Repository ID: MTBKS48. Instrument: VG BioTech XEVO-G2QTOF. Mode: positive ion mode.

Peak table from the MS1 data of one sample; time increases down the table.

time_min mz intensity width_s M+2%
5.20 186.956 8.0e2 5 -
5.22 336.108 4.0e2 2 -
5.23 176.071 5.5e2 2 -
5.23 182.984 4.2e2 3 -
5.23 325.103 4.2e2 3 -
5.24 337.201 5.4e2 1 -
5.25 325.108 4.5e2 1 -
5.25 355.117 5.9e2 1 -
5.25 191.141 5.2e2 2 -
5.25 209.153 4.1e2 2 -
5.26 223.155 4.3e2 1 -
5.26 829.235 4.4e2 1 -
5.27 325.104 4.8e2 1 -
5.27 154.990 4.7e2 1 -
5.27 487.161 7.5e2 2 -
5.27 518.173 6.5e2 2 -
5.27 209.156 4.2e2 1 -
5.27 111.021 4.8e2 3 -
5.28 369.117 4.2e2 1 -
5.28 576.178 7.6e2 2 -
5.28 518.181 6.5e2 1 -
5.28 240.158 5.1e2 1 -
5.28 191.143 5.2e2 1 -
5.28 339.110 7.2e2 2 -
5.28 829.221 4.3e2 1 -
5.29 829.233 4.5e2 2 -
5.30 110.020 4.7e2 1 -
5.30 182.986 5.1e2 4 -
5.31 128.951 5.2e2 2 -
5.32 191.141 4.3e2 2 -
5.33 191.145 5.2e2 1 -
5.33 186.959 8.3e2 1 -
5.34 169.978 6.8e2 1 -
5.34 110.019 4.2e2 2 -
5.35 321.206 8.5e2 2 -
5.35 339.217 6.6e2 2 -
5.35 576.180 5.5e2 2 -
5.35 207.066 8.3e2 3 -
5.36 186.957 7.2e2 7 -
5.37 182.989 4.0e2 2 -
